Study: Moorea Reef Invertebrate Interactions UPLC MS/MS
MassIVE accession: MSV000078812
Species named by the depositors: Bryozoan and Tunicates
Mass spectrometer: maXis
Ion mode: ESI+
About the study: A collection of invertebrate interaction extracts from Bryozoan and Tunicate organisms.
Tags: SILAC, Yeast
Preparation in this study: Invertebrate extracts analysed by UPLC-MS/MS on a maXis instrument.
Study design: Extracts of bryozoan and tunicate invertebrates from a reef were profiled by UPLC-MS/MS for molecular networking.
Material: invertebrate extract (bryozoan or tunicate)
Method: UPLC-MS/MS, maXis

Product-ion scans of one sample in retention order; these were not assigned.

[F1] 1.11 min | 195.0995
| Mass | relative abundance |
| :-: | :-: |
| 124.973 | 579 |
| 128.935 | 421 |
| 134.939 | 790 |
| 136.986 | 505 |
| 138.952 | 1000 |
| 140.963 | 484 |
| 152.954 | 474 |
| 154.984 | 432 |
| 156.962 | 484 |
| 158.977 | 474 |
| 160.941 | 621 |
| 174.979 | 505 |
| 176.973 | 474 |
| 184.951 | 368 |

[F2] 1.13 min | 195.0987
| Mass | relative abundance |
| :-: | :-: |
| 96.945 | 271 |
| 116.932 | 271 |
| 131.094 | 283 |
| 134.937 | 271 |
| 135.943 | 337 |
| 138.956 | 307 |
| 151.038 | 301 |
| 152.951 | 271 |
| 156.960 | 1000 |
| 166.951 | 524 |
| 173.097 | 337 |
| 174.973 | 729 |
| 182.939 | 319 |
| 192.998 | 301 |

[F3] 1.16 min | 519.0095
| Mass | relative abundance |
| :-: | :-: |
| 368.968 | 600 |
| 394.875 | 643 |
| 402.261 | 671 |
| 424.246 | 571 |
| 430.892 | 628 |
| 433.332 | 657 |
| 440.190 | 714 |
| 458.832 | 729 |
| 462.837 | 671 |
| 480.970 | 571 |
| 489.175 | 628 |
| 498.999 | 1000 |
| 503.867 | 614 |
| 508.000 | 700 |

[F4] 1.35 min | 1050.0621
| Mass | relative abundance |
| :-: | :-: |
| 129.052 | 1000 |
| 568.462 | 146 |
| 694.439 | 166 |
| 868.118 | 91 |
| 895.564 | 71 |
| 912.626 | 119 |
| 943.991 | 99 |
| 948.531 | 71 |
| 950.609 | 83 |
| 1005.951 | 119 |

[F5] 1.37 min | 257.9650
| Mass | relative abundance |
| :-: | :-: |
| 124.973 | 1000 |
| 125.100 | 458 |
| 129.053 | 441 |
| 130.998 | 424 |
| 134.943 | 398 |
| 162.008 | 373 |
| 166.977 | 390 |
| 167.911 | 390 |
| 186.923 | 356 |
| 194.909 | 390 |
| 199.006 | 407 |
| 202.931 | 415 |
| 213.010 | 373 |
| 239.937 | 390 |

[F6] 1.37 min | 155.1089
| Mass | relative abundance |
| :-: | :-: |
| 88.954 | 280 |
| 97.962 | 252 |
| 106.963 | 514 |
| 107.959 | 220 |
| 115.969 | 224 |
| 116.929 | 323 |
| 120.938 | 276 |
| 124.972 | 967 |
| 133.980 | 1000 |
| 134.941 | 206 |
| 134.971 | 421 |
| 142.984 | 425 |
| 143.985 | 294 |
| 152.954 | 542 |

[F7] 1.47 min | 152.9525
| Mass | relative abundance |
| :-: | :-: |
| 92.899 | 243 |
| 96.011 | 322 |
| 116.931 | 355 |
| 124.975 | 454 |
| 134.943 | 1000 |
| 135.945 | 303 |
| 152.952 | 434 |

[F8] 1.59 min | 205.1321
| Mass | relative abundance |
| :-: | :-: |
| 116.847 | 375 |
| 117.051 | 548 |
| 122.947 | 365 |
| 136.970 | 433 |
| 138.963 | 452 |
| 146.054 | 375 |
| 147.080 | 500 |
| 156.971 | 1000 |
| 158.971 | 529 |
| 174.977 | 414 |
| 182.974 | 385 |
| 184.946 | 423 |
| 185.956 | 490 |
| 201.003 | 452 |

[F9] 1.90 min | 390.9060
| Mass | relative abundance |
| :-: | :-: |
| 194.079 | 355 |
| 281.853 | 492 |
| 289.904 | 468 |
| 300.897 | 419 |
| 302.054 | 395 |
| 312.970 | 427 |
| 323.884 | 476 |
| 333.196 | 323 |
| 352.854 | 323 |
| 354.881 | 1000 |
| 360.264 | 468 |
| 372.369 | 347 |
| 379.026 | 460 |
| 383.275 | 331 |

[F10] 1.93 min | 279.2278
| Mass | relative abundance |
| :-: | :-: |
| 107.895 | 696 |
| 120.922 | 576 |
| 134.944 | 1000 |
| 136.933 | 446 |
| 160.923 | 478 |
| 165.899 | 565 |
| 198.925 | 478 |
| 198.956 | 511 |
| 212.910 | 522 |
| 215.893 | 685 |
| 221.920 | 511 |
| 233.912 | 478 |
| 236.944 | 609 |
| 248.989 | 489 |

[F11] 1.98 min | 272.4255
| Mass | relative abundance |
| :-: | :-: |
| 119.002 | 697 |
| 157.081 | 658 |
| 174.981 | 553 |
| 177.003 | 960 |
| 186.923 | 631 |
| 188.969 | 750 |
| 216.932 | 881 |
| 229.910 | 592 |
| 232.924 | 1000 |
| 234.953 | 631 |
| 242.894 | 579 |
| 252.955 | 605 |
| 258.928 | 619 |
| 261.923 | 697 |

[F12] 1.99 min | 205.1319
| Mass | relative abundance |
| :-: | :-: |
| 102.981 | 402 |
| 118.959 | 322 |
| 128.024 | 500 |
| 132.954 | 303 |
| 133.981 | 500 |
| 138.963 | 1000 |
| 146.976 | 482 |
| 156.973 | 536 |
| 158.984 | 447 |
| 161.097 | 375 |
| 172.995 | 464 |
| 174.983 | 893 |
| 184.973 | 536 |
| 186.931 | 286 |

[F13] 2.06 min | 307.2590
| Mass | relative abundance |
| :-: | :-: |
| 186.887 | 286 |
| 193.116 | 267 |
| 198.933 | 373 |
| 205.860 | 348 |
| 218.890 | 280 |
| 229.814 | 292 |
| 234.949 | 298 |
| 237.944 | 335 |
| 246.893 | 286 |
| 247.901 | 360 |
| 248.907 | 360 |
| 263.908 | 1000 |
| 272.958 | 317 |
| 283.920 | 273 |

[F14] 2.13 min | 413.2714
| Mass | relative abundance |
| :-: | :-: |
| 118.017 | 396 |
| 153.128 | 415 |
| 271.947 | 377 |
| 278.902 | 377 |
| 298.899 | 528 |
| 313.203 | 396 |
| 325.888 | 490 |
| 341.238 | 1000 |
| 357.866 | 500 |
| 368.874 | 443 |
| 370.891 | 406 |
| 373.260 | 415 |
| 377.208 | 396 |
| 391.854 | 415 |

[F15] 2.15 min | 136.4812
| Mass | relative abundance |
| :-: | :-: |
| 88.952 | 237 |
| 97.960 | 656 |
| 116.932 | 1000 |
| 116.967 | 183 |
| 120.941 | 269 |
| 124.993 | 108 |
| 134.940 | 645 |

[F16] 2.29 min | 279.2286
| Mass | relative abundance |
| :-: | :-: |
| 143.949 | 716 |
| 152.955 | 505 |
| 156.941 | 610 |
| 159.966 | 621 |
| 169.997 | 474 |
| 170.963 | 1000 |
| 177.972 | 474 |
| 199.928 | 495 |
| 200.916 | 505 |
| 203.944 | 463 |
| 212.918 | 568 |
| 216.938 | 537 |
| 237.122 | 568 |
| 243.943 | 589 |

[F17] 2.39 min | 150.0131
| Mass | relative abundance |
| :-: | :-: |
| 63.435 | 571 |
| 116.931 | 886 |
| 134.938 | 1000 |

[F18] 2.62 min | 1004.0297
| Mass | relative abundance |
| :-: | :-: |
| 314.820 | 27 |
| 641.479 | 27 |
| 677.037 | 121 |
| 719.686 | 137 |
| 760.749 | 214 |
| 832.583 | 209 |
| 839.559 | 275 |
| 943.986 | 1000 |
| 944.987 | 198 |
| 945.036 | 126 |

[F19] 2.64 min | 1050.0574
| Mass | relative abundance |
| :-: | :-: |
| 49.058 | 301 |
| 129.051 | 1000 |
| 130.055 | 289 |
| 131.064 | 289 |
| 322.242 | 269 |
| 777.212 | 359 |
| 829.629 | 256 |
| 834.357 | 64 |
| 842.766 | 179 |
| 880.001 | 289 |
| 912.102 | 263 |
| 939.565 | 391 |
| 944.013 | 359 |
| 1006.996 | 276 |

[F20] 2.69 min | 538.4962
| Mass | relative abundance |
| :-: | :-: |
| 151.070 | 417 |
| 312.970 | 400 |
| 368.976 | 626 |
| 388.882 | 461 |
| 389.864 | 522 |
| 392.819 | 391 |
| 404.486 | 400 |
| 405.867 | 461 |
| 419.829 | 400 |
| 426.856 | 400 |
| 443.480 | 644 |
| 446.860 | 1000 |
| 449.870 | 409 |
| 493.509 | 513 |

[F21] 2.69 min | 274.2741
| Mass | relative abundance |
| :-: | :-: |
| 118.942 | 354 |
| 131.007 | 336 |
| 139.066 | 434 |
| 149.011 | 389 |
| 152.949 | 354 |
| 165.014 | 336 |
| 170.971 | 381 |
| 202.951 | 460 |
| 212.920 | 372 |
| 234.948 | 1000 |
| 244.938 | 451 |
| 248.929 | 336 |
| 250.919 | 575 |
| 252.975 | 381 |

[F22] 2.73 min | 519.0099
| Mass | relative abundance |
| :-: | :-: |
| 294.176 | 355 |
| 336.938 | 355 |
| 341.256 | 391 |
| 348.893 | 348 |
| 395.480 | 406 |
| 398.087 | 348 |
| 424.478 | 413 |
| 426.839 | 377 |
| 430.339 | 312 |
| 442.489 | 826 |
| 451.487 | 304 |
| 474.883 | 384 |
| 489.505 | 522 |
| 507.497 | 1000 |

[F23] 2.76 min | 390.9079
| Mass | relative abundance |
| :-: | :-: |
| 82.882 | 395 |
| 127.092 | 422 |
| 149.024 | 1000 |
| 153.059 | 376 |
| 167.036 | 349 |
| 292.109 | 514 |
| 318.036 | 440 |
| 327.368 | 440 |
| 333.849 | 477 |
| 348.195 | 395 |
| 358.374 | 413 |
| 369.885 | 560 |
| 376.888 | 413 |
| 378.148 | 385 |

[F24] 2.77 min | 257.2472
| Mass | relative abundance |
| :-: | :-: |
| 128.964 | 604 |
| 130.884 | 571 |
| 133.912 | 604 |
| 167.023 | 561 |
| 185.032 | 615 |
| 198.011 | 549 |
| 198.205 | 571 |
| 198.922 | 692 |
| 200.927 | 1000 |
| 218.936 | 626 |
| 234.938 | 769 |
| 236.945 | 583 |
| 252.954 | 857 |
| 254.945 | 583 |

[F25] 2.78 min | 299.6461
| Mass | relative abundance |
| :-: | :-: |
| 136.056 | 468 |
| 173.147 | 459 |
| 187.108 | 459 |
| 198.953 | 468 |
| 219.208 | 468 |
| 220.964 | 514 |
| 230.934 | 578 |
| 250.941 | 532 |
| 266.955 | 486 |
| 268.876 | 532 |
| 269.924 | 477 |
| 271.103 | 1000 |
| 276.274 | 459 |
| 297.914 | 468 |

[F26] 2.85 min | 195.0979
| Mass | relative abundance |
| :-: | :-: |
| 110.963 | 485 |
| 118.061 | 432 |
| 125.020 | 409 |
| 138.960 | 849 |
| 152.071 | 439 |
| 154.989 | 424 |
| 156.948 | 394 |
| 156.965 | 583 |
| 156.979 | 424 |
| 166.027 | 409 |
| 168.930 | 462 |
| 170.964 | 682 |
| 174.970 | 1000 |
| 174.987 | 735 |

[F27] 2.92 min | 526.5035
| Mass | relative abundance |
| :-: | :-: |
| 115.997 | 310 |
| 286.978 | 310 |
| 359.166 | 430 |
| 368.888 | 520 |
| 371.138 | 440 |
| 384.963 | 370 |
| 417.843 | 340 |
| 426.486 | 390 |
| 437.183 | 400 |
| 453.480 | 430 |
| 456.815 | 360 |
| 488.806 | 450 |
| 498.501 | 1000 |
| 519.002 | 420 |

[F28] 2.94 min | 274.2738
| Mass | relative abundance |
| :-: | :-: |
| 128.946 | 847 |
| 136.930 | 510 |
| 162.933 | 439 |
| 164.924 | 469 |
| 166.930 | 623 |
| 170.924 | 449 |
| 183.898 | 561 |
| 188.976 | 571 |
| 194.889 | 551 |
| 198.932 | 796 |
| 216.943 | 510 |
| 234.948 | 1000 |
| 258.919 | 459 |
| 265.920 | 459 |

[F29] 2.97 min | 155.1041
| Mass | relative abundance |
| :-: | :-: |
| 97.991 | 223 |
| 100.951 | 74 |
| 115.967 | 1000 |
| 116.935 | 331 |
| 117.933 | 331 |
| 124.977 | 297 |
| 133.979 | 372 |
| 134.944 | 655 |
| 134.961 | 101 |
| 138.951 | 344 |
| 152.954 | 297 |

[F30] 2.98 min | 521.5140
| Mass | relative abundance |
| :-: | :-: |
| 95.010 | 1000 |
| 129.045 | 512 |
| 134.994 | 536 |
| 223.003 | 631 |
| 230.937 | 512 |
| 238.948 | 607 |
| 286.955 | 810 |
| 319.179 | 500 |
| 323.354 | 560 |
| 395.485 | 548 |
| 403.818 | 714 |
| 417.867 | 512 |
| 447.902 | 512 |
| 450.828 | 500 |

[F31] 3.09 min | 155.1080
| Mass | relative abundance |
| :-: | :-: |
| 56.959 | 102 |
| 88.956 | 186 |
| 97.958 | 473 |
| 116.933 | 407 |
| 116.969 | 230 |
| 120.939 | 146 |
| 123.002 | 155 |
| 124.973 | 526 |
| 132.045 | 234 |
| 133.978 | 1000 |
| 134.943 | 394 |
| 138.953 | 199 |
| 142.982 | 389 |
| 152.852 | 146 |

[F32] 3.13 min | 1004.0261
| Mass | relative abundance |
| :-: | :-: |
| 441.004 | 215 |
| 757.658 | 318 |
| 771.650 | 393 |
| 853.087 | 551 |
| 865.435 | 215 |
| 910.085 | 439 |
| 943.987 | 626 |
| 944.076 | 308 |
| 944.571 | 131 |
| 944.993 | 1000 |
| 948.641 | 103 |
| 950.896 | 327 |
| 951.197 | 290 |
| 969.813 | 187 |

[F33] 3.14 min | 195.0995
| Mass | relative abundance |
| :-: | :-: |
| 45.988 | 259 |
| 117.952 | 187 |
| 120.957 | 249 |
| 132.002 | 280 |
| 138.952 | 342 |
| 152.113 | 295 |
| 154.984 | 264 |
| 156.974 | 502 |
| 158.967 | 228 |
| 160.971 | 244 |
| 164.945 | 176 |
| 170.962 | 270 |
| 174.972 | 1000 |
| 192.980 | 259 |

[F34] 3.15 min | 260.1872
| Mass | relative abundance |
| :-: | :-: |
| 124.973 | 567 |
| 126.971 | 600 |
| 131.000 | 533 |
| 133.986 | 645 |
| 136.946 | 589 |
| 180.924 | 567 |
| 202.891 | 578 |
| 208.890 | 667 |
| 219.070 | 556 |
| 224.940 | 522 |
| 234.954 | 1000 |
| 236.939 | 689 |
| 237.953 | 500 |
| 252.954 | 611 |

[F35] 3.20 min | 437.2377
| Mass | relative abundance |
| :-: | :-: |
| 219.096 | 409 |
| 235.921 | 583 |
| 301.971 | 548 |
| 324.181 | 469 |
| 336.931 | 478 |
| 351.364 | 469 |
| 354.896 | 400 |
| 370.889 | 374 |
| 380.166 | 365 |
| 380.243 | 461 |
| 395.191 | 478 |
| 409.381 | 356 |
| 416.884 | 409 |
| 437.233 | 1000 |

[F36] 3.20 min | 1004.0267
| Mass | relative abundance |
| :-: | :-: |
| 664.756 | 162 |
| 671.748 | 137 |
| 735.750 | 177 |
| 749.692 | 113 |
| 803.430 | 201 |
| 817.967 | 113 |
| 856.536 | 162 |
| 876.818 | 142 |
| 916.578 | 103 |
| 937.269 | 69 |
| 943.998 | 1000 |
| 945.000 | 74 |
| 945.055 | 201 |
| 946.039 | 132 |

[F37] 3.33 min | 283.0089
| Mass | relative abundance |
| :-: | :-: |
| 65.959 | 408 |
| 103.074 | 466 |
| 117.058 | 1000 |
| 131.069 | 485 |
| 135.114 | 495 |
| 143.070 | 388 |
| 159.069 | 622 |
| 195.918 | 417 |
| 198.942 | 534 |
| 224.893 | 437 |
| 234.947 | 408 |
| 241.928 | 602 |
| 244.936 | 505 |
| 260.916 | 476 |

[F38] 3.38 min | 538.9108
| Mass | relative abundance |
| :-: | :-: |
| 423.857 | 420 |
| 424.169 | 385 |
| 428.856 | 413 |
| 428.954 | 357 |
| 432.467 | 441 |
| 446.861 | 448 |
| 446.887 | 364 |
| 451.482 | 657 |
| 464.875 | 378 |
| 465.873 | 378 |
| 480.484 | 1000 |
| 480.835 | 378 |
| 498.488 | 692 |
| 507.496 | 644 |

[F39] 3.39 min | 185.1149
| Mass | relative abundance |
| :-: | :-: |
| 97.960 | 421 |
| 110.978 | 372 |
| 120.948 | 338 |
| 124.973 | 455 |
| 128.942 | 393 |
| 133.978 | 1000 |
| 134.941 | 324 |
| 136.947 | 400 |
| 138.932 | 317 |
| 138.956 | 324 |
| 142.982 | 627 |
| 154.953 | 338 |
| 164.965 | 379 |
| 175.982 | 352 |

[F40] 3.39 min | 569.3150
| Mass | relative abundance |
| :-: | :-: |
| 131.003 | 202 |
| 211.142 | 171 |
| 340.834 | 190 |
| 349.358 | 206 |
| 413.322 | 254 |
| 419.886 | 226 |
| 442.991 | 226 |
| 447.944 | 210 |
| 448.403 | 187 |
| 498.715 | 179 |
| 504.747 | 167 |
| 505.794 | 214 |
| 567.116 | 190 |
| 569.312 | 1000 |

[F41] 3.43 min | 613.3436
| Mass | relative abundance |
| :-: | :-: |
| 130.998 | 142 |
| 258.896 | 117 |
| 314.143 | 107 |
| 339.011 | 88 |
| 425.074 | 101 |
| 426.120 | 117 |
| 447.872 | 126 |
| 456.917 | 95 |
| 474.740 | 88 |
| 486.811 | 129 |
| 496.970 | 145 |
| 499.741 | 107 |
| 609.494 | 117 |
| 613.339 | 1000 |

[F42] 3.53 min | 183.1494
| Mass | relative abundance |
| :-: | :-: |
| 104.959 | 357 |
| 106.965 | 776 |
| 116.980 | 357 |
| 120.953 | 308 |
| 133.981 | 1000 |
| 134.941 | 665 |
| 134.982 | 357 |
| 136.940 | 399 |
| 138.968 | 573 |
| 141.968 | 399 |
| 142.982 | 657 |
| 145.948 | 461 |
| 151.988 | 343 |
| 179.960 | 378 |

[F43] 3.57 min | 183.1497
| Mass | relative abundance |
| :-: | :-: |
| 97.961 | 705 |
| 106.961 | 463 |
| 115.971 | 610 |
| 116.933 | 547 |
| 122.971 | 621 |
| 124.976 | 568 |
| 133.984 | 579 |
| 134.940 | 695 |
| 139.954 | 631 |
| 142.986 | 1000 |
| 154.952 | 579 |
| 156.979 | 505 |
| 172.971 | 579 |
| 174.997 | 474 |

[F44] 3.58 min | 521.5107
| Mass | relative abundance |
| :-: | :-: |
| 101.024 | 323 |
| 135.001 | 273 |
| 353.870 | 292 |
| 388.894 | 280 |
| 394.867 | 267 |
| 395.478 | 578 |
| 395.986 | 304 |
| 442.487 | 981 |
| 444.985 | 273 |
| 480.490 | 366 |
| 498.497 | 546 |
| 501.120 | 292 |
| 507.496 | 1000 |
| 516.494 | 360 |

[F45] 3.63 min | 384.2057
| Mass | relative abundance |
| :-: | :-: |
| 173.016 | 410 |
| 233.061 | 430 |
| 296.860 | 450 |
| 299.897 | 500 |
| 300.904 | 640 |
| 307.882 | 510 |
| 313.205 | 1000 |
| 313.903 | 440 |
| 323.905 | 490 |
| 327.914 | 590 |
| 351.872 | 470 |
| 354.724 | 490 |
| 369.836 | 620 |
| 384.203 | 870 |

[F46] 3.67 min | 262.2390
| Mass | relative abundance |
| :-: | :-: |
| 106.882 | 470 |
| 124.007 | 356 |
| 132.114 | 379 |
| 135.948 | 326 |
| 154.989 | 409 |
| 174.014 | 326 |
| 193.017 | 371 |
| 196.908 | 348 |
| 198.927 | 341 |
| 200.199 | 1000 |
| 216.938 | 485 |
| 216.958 | 341 |
| 234.951 | 606 |
| 244.933 | 629 |

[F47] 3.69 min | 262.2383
| Mass | relative abundance |
| :-: | :-: |
| 101.952 | 328 |
| 141.045 | 428 |
| 149.011 | 353 |
| 152.960 | 462 |
| 162.943 | 370 |
| 198.936 | 521 |
| 200.203 | 1000 |
| 200.922 | 580 |
| 200.944 | 403 |
| 201.203 | 370 |
| 210.919 | 420 |
| 217.932 | 353 |
| 218.936 | 664 |
| 234.946 | 597 |

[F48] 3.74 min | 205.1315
| Mass | relative abundance |
| :-: | :-: |
| 106.963 | 439 |
| 115.035 | 459 |
| 117.929 | 500 |
| 120.951 | 1000 |
| 120.996 | 469 |
| 122.967 | 479 |
| 126.962 | 418 |
| 133.032 | 479 |
| 133.977 | 673 |
| 138.963 | 867 |
| 140.963 | 459 |
| 156.974 | 663 |
| 166.953 | 551 |
| 174.981 | 490 |

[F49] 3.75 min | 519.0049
| Mass | relative abundance |
| :-: | :-: |
| 169.052 | 307 |
| 395.482 | 804 |
| 396.478 | 320 |
| 410.379 | 301 |
| 417.359 | 359 |
| 424.025 | 405 |
| 430.880 | 288 |
| 442.482 | 444 |
| 442.982 | 373 |
| 451.484 | 1000 |
| 480.962 | 359 |
| 489.994 | 320 |
| 498.491 | 340 |
| 507.500 | 294 |

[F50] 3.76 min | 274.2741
| Mass | relative abundance |
| :-: | :-: |
| 118.977 | 310 |
| 119.090 | 333 |
| 129.034 | 310 |
| 134.929 | 304 |
| 139.007 | 316 |
| 139.073 | 281 |
| 140.958 | 322 |
| 198.933 | 444 |
| 216.938 | 556 |
| 226.959 | 310 |
| 233.824 | 351 |
| 234.950 | 1000 |
| 247.081 | 304 |
| 274.271 | 374 |

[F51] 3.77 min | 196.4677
| Mass | relative abundance |
| :-: | :-: |
| 100.971 | 286 |
| 116.976 | 292 |
| 118.944 | 268 |
| 131.947 | 268 |
| 134.945 | 298 |
| 135.109 | 280 |
| 138.962 | 494 |
| 156.975 | 649 |
| 158.954 | 250 |
| 158.972 | 250 |
| 167.015 | 428 |
| 174.974 | 1000 |
| 179.006 | 280 |
| 192.987 | 298 |

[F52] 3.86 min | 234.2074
| Mass | relative abundance |
| :-: | :-: |
| 68.061 | 371 |
| 98.974 | 524 |
| 124.061 | 355 |
| 131.003 | 355 |
| 149.020 | 532 |
| 167.028 | 371 |
| 169.106 | 347 |
| 174.986 | 371 |
| 183.930 | 395 |
| 186.185 | 419 |
| 187.181 | 613 |
| 203.090 | 363 |
| 208.923 | 1000 |
| 223.945 | 427 |

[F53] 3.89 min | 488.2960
| Mass | relative abundance |
| :-: | :-: |
| 141.050 | 448 |
| 203.050 | 406 |
| 282.197 | 469 |
| 294.910 | 479 |
| 329.950 | 542 |
| 341.304 | 406 |
| 375.233 | 469 |
| 386.924 | 406 |
| 412.849 | 594 |
| 422.899 | 510 |
| 424.902 | 479 |
| 428.851 | 885 |
| 470.300 | 448 |
| 488.294 | 1000 |

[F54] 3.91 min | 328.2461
| Mass | relative abundance |
| :-: | :-: |
| 53.912 | 726 |
| 129.073 | 677 |
| 131.001 | 694 |
| 223.924 | 871 |
| 224.148 | 758 |
| 229.965 | 758 |
| 234.937 | 581 |
| 244.916 | 1000 |
| 251.967 | 822 |
| 257.892 | 758 |
| 268.325 | 726 |
| 283.981 | 951 |
| 290.039 | 645 |
| 291.892 | 661 |

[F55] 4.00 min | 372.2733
| Mass | relative abundance |
| :-: | :-: |
| 139.077 | 153 |
| 213.085 | 184 |
| 214.927 | 142 |
| 234.901 | 172 |
| 236.119 | 149 |
| 244.225 | 161 |
| 311.090 | 134 |
| 316.867 | 195 |
| 319.858 | 241 |
| 328.853 | 134 |
| 336.878 | 291 |
| 337.862 | 172 |
| 346.871 | 142 |
| 372.269 | 1000 |

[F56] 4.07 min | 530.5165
| Mass | relative abundance |
| :-: | :-: |
| 353.010 | 565 |
| 379.859 | 602 |
| 390.873 | 528 |
| 393.307 | 519 |
| 399.020 | 583 |
| 412.861 | 509 |
| 424.475 | 454 |
| 442.485 | 1000 |
| 442.877 | 463 |
| 448.327 | 444 |
| 451.491 | 852 |
| 498.490 | 472 |
| 510.014 | 565 |
| 510.491 | 463 |

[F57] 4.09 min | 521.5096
| Mass | relative abundance |
| :-: | :-: |
| 259.085 | 514 |
| 289.213 | 458 |
| 386.475 | 495 |
| 391.841 | 495 |
| 392.878 | 486 |
| 418.965 | 439 |
| 426.843 | 477 |
| 442.995 | 477 |
| 480.480 | 822 |
| 498.482 | 617 |
| 501.574 | 533 |
| 507.505 | 1000 |
| 508.009 | 523 |
| 518.997 | 495 |

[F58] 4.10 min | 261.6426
| Mass | relative abundance |
| :-: | :-: |
| 124.975 | 464 |
| 131.014 | 348 |
| 135.114 | 529 |
| 163.024 | 362 |
| 164.970 | 398 |
| 180.967 | 384 |
| 200.920 | 486 |
| 206.911 | 370 |
| 210.997 | 377 |
| 222.145 | 464 |
| 226.921 | 348 |
| 236.947 | 1000 |
| 259.117 | 427 |
| 259.967 | 391 |

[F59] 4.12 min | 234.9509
| Mass | relative abundance |
| :-: | :-: |
| 113.015 | 307 |
| 128.038 | 320 |
| 130.999 | 653 |
| 139.040 | 367 |
| 141.046 | 540 |
| 175.945 | 313 |
| 183.962 | 347 |
| 186.939 | 320 |
| 188.927 | 273 |
| 198.931 | 307 |
| 208.919 | 327 |
| 216.940 | 533 |
| 218.958 | 280 |
| 234.953 | 1000 |

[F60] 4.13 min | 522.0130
| Mass | relative abundance |
| :-: | :-: |
| 150.965 | 450 |
| 295.204 | 450 |
| 301.131 | 490 |
| 320.887 | 450 |
| 337.102 | 490 |
| 365.036 | 520 |
| 369.710 | 530 |
| 376.973 | 510 |
| 396.430 | 560 |
| 418.001 | 540 |
| 442.494 | 850 |
| 451.484 | 750 |
| 469.916 | 480 |
| 498.487 | 1000 |

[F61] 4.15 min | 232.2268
| Mass | relative abundance |
| :-: | :-: |
| 70.998 | 845 |
| 113.020 | 742 |
| 113.973 | 690 |
| 122.962 | 776 |
| 134.943 | 949 |
| 158.102 | 880 |
| 164.927 | 759 |
| 170.166 | 724 |
| 175.005 | 949 |
| 176.976 | 776 |
| 182.984 | 966 |
| 186.939 | 793 |
| 216.949 | 690 |
| 230.070 | 1000 |

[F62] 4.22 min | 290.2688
| Mass | relative abundance |
| :-: | :-: |
| 106.089 | 549 |
| 124.067 | 531 |
| 130.998 | 416 |
| 131.080 | 469 |
| 134.943 | 416 |
| 173.928 | 434 |
| 191.005 | 460 |
| 201.204 | 425 |
| 212.920 | 460 |
| 219.930 | 398 |
| 228.233 | 1000 |
| 244.929 | 407 |
| 252.921 | 398 |
| 252.956 | 442 |

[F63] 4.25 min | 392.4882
| Mass | relative abundance |
| :-: | :-: |
| 149.024 | 234 |
| 230.017 | 244 |
| 231.015 | 1000 |
| 232.015 | 874 |
| 278.880 | 345 |
| 323.939 | 453 |
| 325.940 | 199 |
| 331.212 | 177 |
| 354.885 | 203 |
| 360.392 | 180 |
| 374.915 | 301 |
| 377.935 | 225 |
| 389.959 | 266 |
| 390.355 | 212 |

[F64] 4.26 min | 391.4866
| Mass | relative abundance |
| :-: | :-: |
| 135.001 | 186 |
| 146.001 | 182 |
| 150.026 | 220 |
| 230.020 | 242 |
| 231.016 | 1000 |
| 232.013 | 581 |
| 271.269 | 216 |
| 278.884 | 246 |
| 299.880 | 195 |
| 322.936 | 225 |
| 341.267 | 195 |
| 353.912 | 203 |
| 354.895 | 191 |
| 388.001 | 186 |

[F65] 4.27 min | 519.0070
| Mass | relative abundance |
| :-: | :-: |
| 141.100 | 322 |
| 177.105 | 363 |
| 368.403 | 333 |
| 377.997 | 298 |
| 388.906 | 333 |
| 389.821 | 339 |
| 395.981 | 298 |
| 436.060 | 298 |
| 445.372 | 345 |
| 451.493 | 310 |
| 480.473 | 393 |
| 498.488 | 1000 |
| 507.566 | 310 |
| 510.006 | 303 |

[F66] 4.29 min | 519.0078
| Mass | relative abundance |
| :-: | :-: |
| 345.144 | 236 |
| 379.137 | 272 |
| 385.989 | 287 |
| 393.868 | 297 |
| 404.990 | 261 |
| 439.802 | 272 |
| 442.484 | 754 |
| 451.484 | 400 |
| 460.504 | 297 |
| 460.837 | 236 |
| 461.520 | 241 |
| 498.493 | 1000 |
| 498.990 | 420 |
| 502.226 | 256 |

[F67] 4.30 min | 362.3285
| Mass | relative abundance |
| :-: | :-: |
| 132.096 | 598 |
| 147.119 | 477 |
| 226.258 | 421 |
| 236.119 | 514 |
| 256.259 | 1000 |
| 277.135 | 439 |
| 296.956 | 439 |
| 300.121 | 607 |
| 300.292 | 822 |
| 300.907 | 458 |
| 301.289 | 439 |
| 319.183 | 439 |
| 320.880 | 495 |
| 362.329 | 907 |

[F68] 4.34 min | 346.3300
| Mass | relative abundance |
| :-: | :-: |
| 102.091 | 274 |
| 158.112 | 250 |
| 177.002 | 299 |
| 194.107 | 256 |
| 215.768 | 256 |
| 240.266 | 323 |
| 249.114 | 256 |
| 256.263 | 476 |
| 284.295 | 1000 |
| 286.955 | 274 |
| 296.915 | 287 |
| 304.878 | 342 |
| 318.203 | 317 |
| 346.330 | 390 |

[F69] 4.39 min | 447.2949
| Mass | relative abundance |
| :-: | :-: |
| 126.067 | 165 |
| 142.020 | 171 |
| 150.059 | 182 |
| 189.116 | 141 |
| 212.954 | 150 |
| 250.970 | 153 |
| 253.908 | 165 |
| 257.171 | 171 |
| 299.894 | 150 |
| 305.027 | 147 |
| 327.361 | 156 |
| 348.871 | 159 |
| 367.175 | 144 |
| 447.292 | 1000 |

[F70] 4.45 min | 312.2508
| Mass | relative abundance |
| :-: | :-: |
| 119.085 | 369 |
| 123.077 | 484 |
| 147.027 | 565 |
| 156.892 | 517 |
| 181.111 | 377 |
| 187.884 | 410 |
| 216.066 | 361 |
| 258.896 | 426 |
| 270.922 | 361 |
| 272.929 | 426 |
| 276.906 | 1000 |
| 277.903 | 377 |
| 294.915 | 533 |
| 299.908 | 394 |

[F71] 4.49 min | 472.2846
| Mass | relative abundance |
| :-: | :-: |
| 54.023 | 134 |
| 102.055 | 134 |
| 108.083 | 188 |
| 130.921 | 157 |
| 136.117 | 139 |
| 141.047 | 1000 |
| 143.048 | 136 |
| 170.071 | 212 |
| 185.038 | 209 |
| 186.104 | 233 |
| 230.090 | 194 |
| 271.872 | 173 |
| 383.237 | 220 |
| 412.264 | 152 |

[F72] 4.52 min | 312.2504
| Mass | relative abundance |
| :-: | :-: |
| 105.070 | 527 |
| 121.062 | 484 |
| 157.967 | 484 |
| 166.982 | 527 |
| 171.114 | 484 |
| 200.989 | 591 |
| 204.911 | 581 |
| 212.201 | 688 |
| 258.894 | 495 |
| 259.098 | 699 |
| 276.913 | 1000 |
| 286.938 | 538 |
| 290.899 | 677 |
| 294.925 | 839 |

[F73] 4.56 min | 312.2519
| Mass | relative abundance |
| :-: | :-: |
| 180.093 | 540 |
| 215.914 | 413 |
| 232.927 | 603 |
| 233.960 | 532 |
| 234.886 | 357 |
| 235.945 | 365 |
| 258.898 | 405 |
| 266.079 | 452 |
| 276.911 | 690 |
| 278.914 | 373 |
| 294.922 | 905 |
| 295.915 | 611 |
| 300.911 | 524 |
| 312.247 | 1000 |

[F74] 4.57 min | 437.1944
| Mass | relative abundance |
| :-: | :-: |
| 158.951 | 175 |
| 161.052 | 256 |
| 216.086 | 229 |
| 254.261 | 184 |
| 266.913 | 220 |
| 282.287 | 197 |
| 290.164 | 166 |
| 303.113 | 314 |
| 304.978 | 215 |
| 329.066 | 273 |
| 358.865 | 184 |
| 380.092 | 197 |
| 417.880 | 202 |
| 437.194 | 1000 |

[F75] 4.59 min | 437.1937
| Mass | relative abundance |
| :-: | :-: |
| 114.094 | 358 |
| 183.122 | 297 |
| 215.178 | 315 |
| 221.115 | 358 |
| 262.915 | 315 |
| 277.910 | 370 |
| 300.814 | 352 |
| 336.183 | 315 |
| 339.133 | 364 |
| 360.849 | 358 |
| 364.900 | 370 |
| 372.357 | 364 |
| 384.865 | 327 |
| 437.196 | 1000 |

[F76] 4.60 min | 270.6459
| Mass | relative abundance |
| :-: | :-: |
| 106.087 | 738 |
| 119.087 | 655 |
| 135.098 | 607 |
| 161.022 | 631 |
| 165.032 | 655 |
| 166.014 | 679 |
| 184.087 | 631 |
| 200.235 | 655 |
| 209.875 | 619 |
| 222.141 | 714 |
| 230.246 | 762 |
| 241.950 | 798 |
| 244.124 | 1000 |
| 256.263 | 869 |

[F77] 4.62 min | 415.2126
| Mass | relative abundance |
| :-: | :-: |
| 119.085 | 1000 |
| 123.088 | 237 |
| 135.082 | 204 |
| 135.100 | 208 |
| 199.152 | 208 |
| 237.163 | 213 |
| 269.924 | 299 |
| 290.894 | 223 |
| 319.251 | 256 |
| 320.899 | 213 |
| 338.379 | 223 |
| 341.249 | 213 |
| 342.912 | 208 |
| 358.906 | 208 |

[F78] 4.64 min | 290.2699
| Mass | relative abundance |
| :-: | :-: |
| 106.087 | 610 |
| 118.084 | 950 |
| 134.941 | 430 |
| 139.059 | 580 |
| 143.030 | 440 |
| 156.053 | 490 |
| 200.941 | 560 |
| 223.142 | 490 |
| 242.249 | 1000 |
| 249.196 | 400 |
| 257.969 | 590 |
| 271.279 | 610 |
| 272.253 | 410 |
| 288.286 | 570 |

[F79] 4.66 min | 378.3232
| Mass | relative abundance |
| :-: | :-: |
| 111.068 | 146 |
| 146.121 | 312 |
| 175.118 | 140 |
| 184.946 | 146 |
| 196.199 | 153 |
| 212.984 | 137 |
| 230.254 | 162 |
| 272.257 | 1000 |
| 273.264 | 224 |
| 274.265 | 137 |
| 295.077 | 156 |
| 316.283 | 903 |
| 364.288 | 146 |
| 378.319 | 255 |

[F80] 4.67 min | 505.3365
| Mass | relative abundance |
| :-: | :-: |
| 124.034 | 61 |
| 140.144 | 73 |
| 160.051 | 68 |
| 201.094 | 62 |
| 286.062 | 69 |
| 301.156 | 74 |
| 302.898 | 68 |
| 338.916 | 70 |
| 343.210 | 61 |
| 363.916 | 64 |
| 376.996 | 62 |
| 486.253 | 95 |
| 498.010 | 64 |
| 505.334 | 1000 |

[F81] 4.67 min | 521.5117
| Mass | relative abundance |
| :-: | :-: |
| 290.897 | 450 |
| 315.127 | 514 |
| 432.475 | 387 |
| 437.361 | 406 |
| 438.836 | 1000 |
| 441.100 | 514 |
| 443.485 | 459 |
| 448.866 | 406 |
| 451.497 | 865 |
| 453.993 | 559 |
| 485.207 | 387 |
| 498.493 | 396 |
| 507.499 | 496 |
| 516.504 | 406 |

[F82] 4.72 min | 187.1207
| Mass | relative abundance |
| :-: | :-: |
| 97.986 | 459 |
| 115.008 | 396 |
| 115.967 | 631 |
| 116.933 | 351 |
| 120.939 | 406 |
| 123.011 | 360 |
| 140.963 | 469 |
| 143.982 | 406 |
| 152.946 | 351 |
| 155.954 | 549 |
| 156.972 | 406 |
| 158.966 | 450 |
| 168.923 | 387 |
| 174.986 | 1000 |

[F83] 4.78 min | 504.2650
| Mass | relative abundance |
| :-: | :-: |
| 135.077 | 134 |
| 159.119 | 136 |
| 223.015 | 147 |
| 306.888 | 126 |
| 324.299 | 123 |
| 340.173 | 126 |
| 342.205 | 139 |
| 390.803 | 126 |
| 413.269 | 123 |
| 441.226 | 126 |
| 447.275 | 139 |
| 486.250 | 144 |
| 495.057 | 126 |
| 504.262 | 1000 |

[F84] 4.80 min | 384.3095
| Mass | relative abundance |
| :-: | :-: |
| 119.085 | 128 |
| 185.823 | 140 |
| 186.920 | 131 |
| 219.091 | 131 |
| 221.926 | 143 |
| 238.070 | 128 |
| 254.880 | 140 |
| 261.913 | 192 |
| 263.884 | 164 |
| 316.152 | 134 |
| 331.215 | 176 |
| 359.250 | 261 |
| 371.732 | 125 |
| 384.311 | 1000 |

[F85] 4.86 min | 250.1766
| Mass | relative abundance |
| :-: | :-: |
| 73.105 | 541 |
| 111.018 | 574 |
| 134.938 | 410 |
| 141.049 | 361 |
| 149.018 | 353 |
| 157.161 | 402 |
| 191.944 | 369 |
| 195.100 | 369 |
| 198.928 | 402 |
| 204.009 | 443 |
| 216.944 | 377 |
| 221.067 | 377 |
| 234.948 | 1000 |
| 234.987 | 394 |

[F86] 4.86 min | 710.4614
| Mass | relative abundance |
| :-: | :-: |
| 286.342 | 109 |
| 353.332 | 95 |
| 388.302 | 83 |
| 437.189 | 1000 |
| 438.197 | 504 |
| 439.194 | 151 |
| 454.446 | 109 |
| 466.787 | 123 |
| 474.835 | 95 |
| 478.766 | 113 |
| 510.469 | 83 |
| 511.733 | 109 |
| 610.389 | 83 |
| 708.409 | 116 |

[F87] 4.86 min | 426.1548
| Mass | relative abundance |
| :-: | :-: |
| 163.009 | 1000 |
| 163.955 | 909 |
| 190.176 | 854 |
| 212.047 | 854 |
| 214.140 | 800 |
| 240.939 | 873 |
| 269.921 | 854 |
| 284.937 | 836 |
| 293.126 | 873 |
| 300.900 | 873 |
| 330.189 | 818 |
| 350.861 | 836 |
| 370.142 | 818 |
| 406.152 | 818 |

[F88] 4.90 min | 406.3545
| Mass | relative abundance |
| :-: | :-: |
| 124.103 | 185 |
| 128.994 | 205 |
| 176.127 | 209 |
| 256.267 | 197 |
| 296.259 | 315 |
| 298.167 | 220 |
| 300.289 | 1000 |
| 301.304 | 213 |
| 308.906 | 185 |
| 313.914 | 189 |
| 321.890 | 213 |
| 344.317 | 666 |
| 359.015 | 205 |
| 406.350 | 346 |

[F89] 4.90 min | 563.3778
| Mass | relative abundance |
| :-: | :-: |
| 101.051 | 187 |
| 242.107 | 170 |
| 270.068 | 212 |
| 292.888 | 170 |
| 354.904 | 212 |
| 377.271 | 183 |
| 393.840 | 286 |
| 394.954 | 232 |
| 415.963 | 195 |
| 426.839 | 195 |
| 450.807 | 191 |
| 550.220 | 245 |
| 554.521 | 187 |
| 563.378 | 1000 |

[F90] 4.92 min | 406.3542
| Mass | relative abundance |
| :-: | :-: |
| 75.948 | 323 |
| 129.118 | 250 |
| 132.105 | 233 |
| 146.115 | 263 |
| 208.982 | 246 |
| 253.022 | 250 |
| 280.929 | 224 |
| 292.874 | 237 |
| 300.287 | 487 |
| 301.294 | 396 |
| 308.263 | 224 |
| 344.228 | 228 |
| 363.889 | 250 |
| 406.351 | 1000 |

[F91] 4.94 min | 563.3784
| Mass | relative abundance |
| :-: | :-: |
| 220.931 | 105 |
| 241.102 | 107 |
| 298.934 | 84 |
| 323.769 | 84 |
| 335.024 | 119 |
| 371.874 | 94 |
| 396.045 | 90 |
| 433.849 | 90 |
| 460.794 | 86 |
| 466.791 | 121 |
| 466.821 | 109 |
| 482.166 | 92 |
| 545.239 | 115 |
| 563.376 | 1000 |
